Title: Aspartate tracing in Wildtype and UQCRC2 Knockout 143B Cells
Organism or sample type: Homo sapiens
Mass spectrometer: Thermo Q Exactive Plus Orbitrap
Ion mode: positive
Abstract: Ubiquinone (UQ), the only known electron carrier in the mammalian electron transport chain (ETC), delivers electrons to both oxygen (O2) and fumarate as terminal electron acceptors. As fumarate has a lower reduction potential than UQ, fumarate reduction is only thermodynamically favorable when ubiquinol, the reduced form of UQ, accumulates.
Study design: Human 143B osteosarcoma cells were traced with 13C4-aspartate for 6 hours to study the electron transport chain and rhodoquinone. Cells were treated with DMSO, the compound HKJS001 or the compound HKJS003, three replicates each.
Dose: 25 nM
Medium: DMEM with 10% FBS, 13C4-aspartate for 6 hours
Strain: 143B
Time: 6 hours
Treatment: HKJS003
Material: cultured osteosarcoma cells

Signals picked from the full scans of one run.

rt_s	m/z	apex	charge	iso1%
504	130.050	2.5e8	1	6
504	148.079	1.5e7	1	2
504	101.071	5.7e6	1	5
504	126.022	1.7e6	-	-
504	131.047	8.9e5	1	10
504	80.050	5.5e5	-	-
505	84.045	5.5e7	1	4
505	365.105	3.5e5	-	-
505	112.039	3.4e5	-	-
507	130.046	1.5e6	-	-
507	293.145	2.9e5	-	-
508	130.045	1.6e6	-	-
508	129.139	4.0e5	-	-
510	88.076	7.3e6	-	-
510	110.027	5.6e5	-	-
510	361.182	5.1e5	1	20
511	146.165	1.7e6	-	-
511	98.984	1.3e6	-	-
513	171.149	7.5e6	-	-
514	126.022	7.2e6	1	3
514	130.159	1.6e6	-	-
514	90.055	9.6e5	-	-
515	74.097	7.5e6	-	-
515	101.071	1.9e6	-	-
515	190.071	1.7e6	1	10
515	118.086	1.4e6	-	-
515	330.072	9.9e5	-	-
515	172.060	6.4e5	-	-
515	416.373	5.3e5	1	24
517	399.144	3.6e6	1	18
517	100.112	1.6e6	1	8
517	250.093	3.9e5	-	-
517	162.022	2.8e5	-	-
518	86.097	1.9e6	-	-
518	179.048	1.1e6	-	-
518	88.022	6.7e5	-	-
518	233.059	4.9e5	-	-
520	308.090	3.6e7	1	10
520	311.100	8.4e5	-	-
520	513.139	3.3e5	-	-
521	184.045	7.0e5	-	-
523	184.100	1.0e6	-	-
523	491.156	1.0e6	1	25
524	582.209	3.2e5	-	-
525	86.097	4.6e6	1	5
525	98.984	3.9e6	-	-
525	104.107	2.0e6	1	6
525	119.086	5.3e5	-	-
525	216.063	3.3e5	-	-
527	184.073	8.4e8	1	6
527	125.000	6.1e6	-	-
527	166.062	5.6e5	-	-
527	396.164	2.8e5	-	-
528	367.138	1.0e8	1	11
530	184.062	2.6e6	-	-
530	550.204	2.4e6	1	18
530	151.070	1.5e6	-	-
530	184.090	9.0e5	-	-
530	184.055	8.7e5	-	-
530	339.107	4.9e5	-	-
530	140.011	3.2e5	-	-
531	184.065	6.1e6	-	-
531	184.066	5.9e6	-	-
531	185.070	3.3e6	-	-
531	104.107	2.2e6	1	5
531	184.096	8.4e5	-	-
531	184.153	8.1e5	-	-
531	378.124	3.9e5	-	-
533	184.047	1.5e6	-	-
533	184.060	1.3e6	-	-
534	88.076	5.9e6	-	-
534	106.050	8.2e5	-	-
535	102.055	5.1e6	1	5
535	427.105	2.2e6	1	14
535	395.160	1.8e6	-	-
537	148.060	6.3e7	1	6
537	130.050	2.5e7	1	5
537	84.045	1.5e7	1	6
537	74.097	6.4e6	-	-
537	151.070	2.0e6	-	-
537	133.060	8.7e5	-	-
537	389.121	8.2e5	-	-
537	149.057	2.7e5	-	-
538	222.029	6.0e5	-	-
538	134.045	5.8e5	-	-
540	262.050	4.7e6	-	-
540	206.055	1.9e6	-	-
540	110.071	1.6e6	1	7
540	146.165	1.0e6	-	-
541	159.076	6.4e6	1	8
541	330.072	5.9e5	1	13
541	115.087	2.8e5	-	-
542	84.045	1.2e7	-	-
542	176.103	5.5e6	1	8
542	113.071	5.9e5	-	-
542	162.076	4.6e5	-	-
544	88.076	7.6e6	-	-
544	74.097	7.4e6	-	-
544	171.149	7.4e6	-	-
544	156.077	4.4e6	1	14
544	215.154	4.0e5	-	-
544	144.065	3.0e5	-	-
544	198.085	2.9e5	-	-
545	110.071	1.8e6	1	6
545	428.036	5.4e5	1	12
547	134.045	2.8e6	-	-
547	144.982	1.1e6	-	-
547	146.980	4.6e5	-	-
547	91.050	3.4e5	-	-
548	147.076	3.5e6	1	7
548	116.034	3.6e5	-	-
550	138.058	1.4e6	-	-
550	88.040	7.5e5	-	-
551	95.061	3.3e5	-	-
551	132.077	2.9e5	-	-
551	395.108	2.8e5	-	-
553	149.023	1.4e6	-	-
555	212.043	8.3e6	1	4
555	88.076	8.2e6	1	4
555	423.078	4.6e5	1	10
555	216.014	3.0e5	-	-
557	74.097	7.6e6	-	-
557	138.055	5.9e5	1	9
558	245.113	9.7e5	1	12
558	608.088	9.2e5	1	24
560	204.086	8.5e5	1	8
563	98.984	1.5e6	-	-
567	88.076	8.5e6	-	-
567	276.118	3.6e5	1	12
569	74.097	8.1e6	-	-
569	156.077	3.0e6	-	-
569	277.139	1.2e6	1	12
569	215.154	3.9e5	-	-
569	231.097	3.7e5	1	14
573	146.165	1.3e6	1	9
573	330.072	5.5e5	1	11
573	234.077	4.3e5	1	8
573	129.139	3.0e5	-	-
573	250.050	2.8e5	-	-
574	123.040	7.7e5	1	13
577	88.076	8.4e6	-	-
577	147.076	1.9e6	-	-
577	149.023	1.3e6	-	-
585	119.086	4.4e5	-	-
585	336.893	4.0e5	-	-
586	171.149	7.6e6	-	-
587	416.860	9.2e5	1	6
587	114.091	7.2e5	-	-
589	223.074	3.2e6	1	8
590	88.022	7.3e5	-	-
593	157.079	3.3e5	-	-
595	98.984	1.5e6	-	-
595	114.091	6.2e5	-	-
598	147.076	1.5e6	-	-
602	508.002	1.4e6	1	13
603	84.045	5.1e5	-	-
605	74.097	8.1e6	-	-
606	104.107	2.2e6	1	7
606	114.091	6.7e5	-	-
608	130.050	1.6e6	-	-
608	186.016	9.7e5	-	-
608	88.040	3.9e5	-	-
608	212.091	2.9e5	-	-
609	171.149	7.6e6	-	-
611	144.982	1.2e6	-	-
611	405.009	8.1e5	1	10
611	122.071	4.0e5	-	-
612	291.129	3.0e5	1	12
616	215.154	3.8e5	1	12
618	265.111	8.1e5	-	-
621	74.097	7.2e6	-	-
621	427.094	2.9e5	1	16
622	242.642	7.0e5	2	23
624	305.097	1.1e6	1	10
624	350.155	4.8e5	1	15
628	277.103	8.5e5	1	12
630	88.076	8.1e6	-	-
633	203.150	3.6e5	-	-
638	98.984	1.4e6	-	-
638	118.086	1.2e6	-	-
640	203.006	3.1e5	1	13
641	88.076	8.8e6	-	-
641	119.086	4.7e5	-	-
644	74.097	7.8e6	-	-
649	119.086	4.8e5	-	-
650	613.158	2.7e6	1	25
650	635.141	3.6e5	1	24
656	88.076	8.5e6	-	-
657	215.154	4.8e5	-	-
663	146.980	6.9e5	-	-
663	215.153	3.1e5	-	-
665	88.076	8.7e6	-	-
665	249.071	5.2e5	1	10
665	484.975	2.9e5	1	14
670	144.982	1.5e6	-	-
675	98.984	1.4e6	-	-
675	322.992	4.5e5	1	8
676	74.097	7.5e6	-	-
676	189.159	4.0e5	1	10
687	88.076	9.2e6	-	-
687	171.149	7.6e6	-	-
691	215.154	3.3e5	-	-
694	133.097	5.4e5	-	-
695	116.071	6.5e5	1	7
695	119.086	5.0e5	-	-
697	149.023	1.5e6	-	-
708	161.128	2.8e5	-	-
711	88.076	9.4e6	-	-
711	90.092	4.0e5	-	-
713	184.073	7.6e6	1	5
713	130.050	3.5e6	1	6
713	147.076	3.4e6	1	5
713	258.110	2.9e6	-	-
713	148.060	7.5e5	-	-
713	132.077	4.9e5	-	-
714	98.984	1.4e6	-	-
716	149.023	1.5e6	-	-
720	74.097	8.5e6	-	-
735	74.097	8.4e6	-	-
735	149.023	1.5e6	-	-
736	98.984	1.4e6	-	-
741	171.149	7.8e6	-	-
741	119.086	6.0e5	-	-
748	147.113	3.1e6	-	-
748	130.086	2.1e6	-	-
752	246.181	8.0e5	1	12
754	147.113	4.1e6	1	7
754	130.086	2.8e6	1	6
754	84.081	1.5e6	1	6
754	119.086	5.1e5	-	-
759	114.091	7.1e5	-	-
761	98.984	1.4e6	-	-
765	322.076	1.9e6	1	13
765	344.058	9.5e5	1	13
765	304.066	2.9e5	1	16
767	367.134	3.7e5	1	18
771	88.076	9.9e6	-	-
771	74.097	8.6e6	-	-
773	171.149	8.0e6	-	-
773	138.074	1.9e6	-	-
774	114.091	7.4e5	-	-
775	88.022	5.8e5	-	-
781	74.097	9.1e6	-	-
783	149.023	1.7e6	-	-
783	119.086	5.7e5	-	-
786	137.076	3.5e5	-	-
786	94.065	3.0e5	-	-
789	137.071	4.3e7	1	8
789	175.119	1.4e7	1	6
789	171.149	7.9e6	-	-
789	98.984	1.4e6	-	-
790	138.068	3.0e5	-	-
793	95.061	3.5e5	-	-
793	94.065	3.4e5	-	-
794	88.076	9.5e6	-	-
797	113.107	1.8e6	-	-
797	98.984	1.4e6	-	-
797	90.092	4.5e5	-	-
797	137.066	4.0e5	-	-
799	88.022	5.7e5	-	-
803	119.086	5.7e5	-	-
815	74.097	8.4e6	-	-
816	98.984	1.3e6	-	-
818	119.086	5.7e5	-	-
828	171.149	7.4e6	-	-
829	215.154	8.4e5	-	-
829	157.079	6.5e5	-	-
829	146.980	4.9e5	-	-
829	185.111	3.6e5	-	-
829	104.107	3.4e5	-	-
831	74.097	8.2e6	-	-
832	88.076	9.5e6	-	-
837	215.153	3.7e5	-	-
838	98.984	1.3e6	-	-
839	171.149	7.7e6	-	-
839	114.091	6.7e5	-	-
844	149.023	1.6e6	-	-
844	98.984	1.3e6	-	-
845	171.149	7.5e6	-	-
845	113.107	1.7e6	-	-
851	119.086	5.6e5	-	-
854	88.076	9.9e6	-	-
866	119.086	5.6e5	-	-
869	74.097	7.4e6	-	-
872	114.091	7.0e5	-	-
875	215.153	4.9e5	-	-
875	104.107	3.9e5	-	-
875	157.079	3.4e5	-	-
880	119.086	5.9e5	-	-
882	88.076	1.0e7	-	-
882	149.023	1.6e6	-	-
883	171.149	7.7e6	-	-
886	157.079	3.0e5	-	-
902	119.086	5.7e5	-	-
904	74.097	9.3e6	-	-
904	184.073	2.4e6	-	-
904	113.107	2.0e6	-	-
904	130.050	1.4e6	-	-
904	147.076	1.2e6	-	-
904	84.045	3.6e5	-	-
904	215.153	2.9e5	-	-
910	74.097	9.0e6	-	-
918	88.076	9.9e6	-	-
918	98.984	1.4e6	-	-
920	171.149	7.7e6	-	-
926	88.076	1.0e7	-	-
927	114.091	7.9e5	-	-
930	119.086	6.0e5	-	-
931	74.097	9.7e6	-	-
931	90.092	5.2e5	-	-
936	98.984	1.5e6	-	-
936	119.086	5.9e5	-	-
937	74.097	8.6e6	-	-
943	74.097	9.5e6	-	-
952	113.107	2.0e6	-	-
952	75.100	4.9e5	-	-
953	90.092	4.8e5	-	-
968	88.076	1.1e7	-	-
968	74.097	9.4e6	-	-
977	88.076	1.0e7	-	-
985	90.092	4.8e5	-	-
